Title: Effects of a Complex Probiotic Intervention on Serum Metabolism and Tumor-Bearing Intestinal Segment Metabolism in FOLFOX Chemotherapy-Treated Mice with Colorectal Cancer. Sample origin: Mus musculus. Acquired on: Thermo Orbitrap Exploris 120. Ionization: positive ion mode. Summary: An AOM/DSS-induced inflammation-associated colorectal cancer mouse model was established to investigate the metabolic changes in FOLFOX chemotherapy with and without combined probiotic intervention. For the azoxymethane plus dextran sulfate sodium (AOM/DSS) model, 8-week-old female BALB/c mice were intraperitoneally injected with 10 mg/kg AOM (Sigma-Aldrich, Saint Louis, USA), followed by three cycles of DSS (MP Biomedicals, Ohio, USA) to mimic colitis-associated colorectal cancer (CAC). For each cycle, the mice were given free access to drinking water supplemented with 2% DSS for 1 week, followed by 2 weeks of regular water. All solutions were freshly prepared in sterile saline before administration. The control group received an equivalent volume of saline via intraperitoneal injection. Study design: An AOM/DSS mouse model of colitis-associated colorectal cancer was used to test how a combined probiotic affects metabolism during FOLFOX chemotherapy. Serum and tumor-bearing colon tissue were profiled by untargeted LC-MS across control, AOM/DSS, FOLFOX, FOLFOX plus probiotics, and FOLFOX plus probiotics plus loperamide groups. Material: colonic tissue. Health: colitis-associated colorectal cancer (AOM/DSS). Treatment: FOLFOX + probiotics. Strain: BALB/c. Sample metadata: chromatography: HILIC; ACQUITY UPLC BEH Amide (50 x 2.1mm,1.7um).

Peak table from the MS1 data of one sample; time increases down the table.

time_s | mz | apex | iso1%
15 | 812.654 | 9.5e5 | -
15 | 924.269 | 7.8e5 | -
15 | 874.784 | 7.8e5 | -
16 | 684.556 | 9.4e5 | -
16 | 900.800 | 7.8e5 | -
16 | 734.570 | 2.5e5 | -
16 | 449.348 | 1.1e6 | -
16 | 439.389 | 1.0e6 | -
16 | 402.181 | 8.2e5 | -
16 | 369.350 | 6.7e5 | -
16 | 364.342 | 2.8e5 | -
17 | 554.513 | 1.1e6 | -
17 | 294.227 | 1.0e6 | -
17 | 326.305 | 9.5e5 | -
17 | 581.239 | 9.2e5 | -
17 | 308.243 | 8.6e5 | -
17 | 310.258 | 8.4e5 | -
17 | 256.263 | 6.4e5 | -
17 | 282.279 | 6.2e5 | -
17 | 352.269 | 5.7e5 | -
17 | 328.321 | 5.5e5 | -
17 | 424.362 | 4.9e5 | -
17 | 324.289 | 4.7e5 | -
17 | 438.378 | 4.5e5 | -
17 | 324.274 | 4.4e5 | -
17 | 730.538 | 3.2e5 | -
17 | 380.337 | 3.1e5 | -
17 | 322.258 | 3.1e5 | -
17 | 732.554 | 3.1e5 | -
17 | 452.393 | 3.0e5 | -
17 | 336.310 | 3.0e5 | -
17 | 319.284 | 2.6e5 | -
17 | 394.353 | 2.2e5 | -
18 | 296.243 | 1.1e6 | -
18 | 821.531 | 1.1e6 | -
18 | 843.514 | 1.0e6 | -
18 | 340.269 | 9.3e5 | -
18 | 361.273 | 9.2e5 | -
18 | 819.516 | 9.1e5 | 57
18 | 859.486 | 9.0e5 | -
18 | 238.201 | 7.8e5 | -
18 | 857.471 | 6.8e5 | -
18 | 841.500 | 6.2e5 | -
18 | 173.085 | 5.9e5 | -
18 | 280.211 | 5.8e5 | -
18 | 483.249 | 5.5e5 | -
18 | 468.388 | 5.4e5 | -
18 | 526.430 | 5.4e5 | -
18 | 354.285 | 5.0e5 | -
18 | 350.305 | 4.9e5 | -
18 | 845.528 | 4.9e5 | -
18 | 254.247 | 4.5e5 | -
18 | 338.253 | 4.4e5 | -
18 | 324.238 | 4.2e5 | -
18 | 266.232 | 3.6e5 | -
18 | 861.499 | 3.6e5 | -
18 | 283.109 | 3.4e5 | -
18 | 491.456 | 2.8e5 | -
18 | 310.238 | 2.2e5 | -
18 | 226.180 | 1.6e5 | -
18 | 86.096 | 1.1e6 | -
18 | 797.530 | 1.0e6 | 40
18 | 207.159 | 9.9e5 | -
18 | 326.253 | 9.0e5 | -
18 | 174.055 | 7.3e5 | -
18 | 268.212 | 7.3e5 | -
18 | 813.501 | 7.2e5 | -
18 | 277.157 | 6.8e5 | -
18 | 384.295 | 6.4e5 | -
18 | 512.415 | 4.8e5 | -
18 | 312.253 | 3.8e5 | -
18 | 628.500 | 2.0e5 | -
19 | 811.488 | 1.1e6 | -
19 | 231.170 | 1.0e6 | -
19 | 263.142 | 9.9e5 | -
19 | 437.374 | 9.4e5 | -
19 | 312.238 | 8.2e5 | -
19 | 329.149 | 7.8e5 | -
19 | 214.180 | 7.0e5 | -
19 | 588.440 | 6.9e5 | -
19 | 370.280 | 6.5e5 | -
19 | 231.058 | 6.4e5 | -
19 | 793.500 | 6.2e5 | -
19 | 175.148 | 6.0e5 | -
19 | 279.134 | 5.8e5 | -
19 | 193.158 | 5.3e5 | -
19 | 120.080 | 5.1e5 | -
19 | 250.178 | 5.0e5 | -
19 | 201.066 | 5.0e5 | -
19 | 809.472 | 4.9e5 | -
19 | 289.141 | 4.8e5 | -
19 | 357.311 | 4.7e5 | -
19 | 211.169 | 4.5e5 | -
19 | 176.070 | 3.4e5 | -
19 | 359.326 | 3.0e5 | -
19 | 316.284 | 2.8e5 | -
19 | 166.086 | 2.3e5 | -
19 | 292.227 | 2.2e5 | -
19 | 476.264 | 2.1e5 | -
19 | 807.559 | 1.5e5 | -
20 | 193.143 | 1.0e6 | -
20 | 247.053 | 9.2e5 | -
20 | 235.111 | 5.1e5 | -
20 | 356.265 | 5.0e5 | -
20 | 275.125 | 4.3e5 | -
20 | 233.092 | 2.4e5 | -
20 | 617.343 | 2.2e5 | -
20 | 184.060 | 1.5e5 | -
20 | 215.125 | 8.8e5 | -
20 | 162.055 | 5.4e5 | -
20 | 139.914 | 4.4e5 | -
20 | 782.552 | 3.1e5 | -
20 | 148.039 | 1.9e5 | -
20 | 224.892 | 1.6e5 | -
20 | 158.117 | 1.1e5 | -
20 | 309.869 | 1.1e5 | -
21 | 281.196 | 1.1e6 | -
21 | 247.165 | 1.0e6 | 12
21 | 285.075 | 6.6e5 | -
21 | 190.050 | 4.0e5 | -
21 | 298.222 | 3.6e5 | -
21 | 303.178 | 3.0e5 | -
21 | 319.152 | 1.6e5 | -
21 | 257.222 | 1.1e5 | -
22 | 204.065 | 1.0e6 | 12
22 | 308.160 | 3.5e5 | -
22 | 261.110 | 2.8e5 | -
22 | 156.102 | 2.6e5 | -
22 | 137.071 | 2.5e5 | -
22 | 193.097 | 1.9e5 | -
22 | 103.075 | 1.6e5 | -
22 | 117.102 | 1.4e5 | -
22 | 70.065 | 1.4e5 | -
22 | 181.928 | 9.7e4 | -
22 | 181.133 | 9.3e4 | -
22 | 165.954 | 8.5e4 | -
22 | 155.060 | 8.1e4 | -
22 | 179.128 | 7.9e5 | -
22 | 201.110 | 7.2e5 | -
22 | 114.091 | 4.8e5 | -
22 | 265.121 | 4.6e5 | -
22 | 342.249 | 3.2e5 | -
22 | 288.191 | 2.5e5 | -
22 | 187.144 | 2.1e5 | -
22 | 196.154 | 2.0e5 | -
22 | 240.180 | 1.5e5 | -
22 | 74.093 | 1.5e5 | -
22 | 265.064 | 1.4e5 | -
22 | 356.253 | 1.3e5 | -
22 | 270.191 | 1.3e5 | -
22 | 187.225 | 9.7e4 | -
23 | 370.306 | 5.4e5 | 21
23 | 313.249 | 2.5e5 | -
23 | 275.233 | 2.0e5 | -
23 | 220.108 | 1.7e5 | -
23 | 346.233 | 1.5e5 | -
23 | 156.138 | 1.1e5 | -
24 | 237.087 | 8.5e5 | -
24 | 267.180 | 8.4e5 | -
24 | 243.170 | 8.2e5 | -
24 | 158.060 | 6.1e5 | -
24 | 96.044 | 5.3e5 | -
24 | 274.176 | 4.1e5 | -
24 | 284.206 | 3.3e5 | -
24 | 311.233 | 3.3e5 | -
24 | 187.050 | 3.0e5 | -
24 | 157.076 | 2.9e5 | -
24 | 192.065 | 2.5e5 | -
24 | 276.134 | 2.3e5 | -
24 | 289.162 | 2.3e5 | -
24 | 110.060 | 2.3e5 | -
24 | 317.088 | 1.9e5 | -
24 | 415.280 | 1.8e5 | -
24 | 627.535 | 1.5e5 | -
24 | 799.550 | 1.4e5 | -
24 | 386.275 | 1.2e5 | -
24 | 144.102 | 9.7e4 | -
24 | 128.107 | 9.3e4 | -
24 | 220.079 | 7.5e4 | -
24 | 749.532 | 1.1e6 | 45
24 | 221.095 | 1.1e6 | -
24 | 409.271 | 9.6e5 | -
24 | 372.293 | 9.5e5 | -
24 | 295.129 | 9.4e5 | -
24 | 231.120 | 6.9e5 | -
24 | 368.261 | 6.3e5 | -
24 | 254.196 | 5.2e5 | -
24 | 738.528 | 4.0e5 | -
24 | 575.503 | 3.5e5 | -
24 | 820.605 | 3.5e5 | -
24 | 603.534 | 3.4e5 | -
24 | 435.286 | 3.3e5 | -
24 | 769.499 | 3.2e5 | -
24 | 809.473 | 3.0e5 | -
24 | 173.128 | 2.7e5 | -
24 | 836.582 | 1.7e5 | 52
24 | 605.550 | 1.5e5 | -
25 | 902.574 | 1.1e6 | 57
25 | 288.290 | 4.2e5 | -
25 | 780.575 | 3.4e5 | -
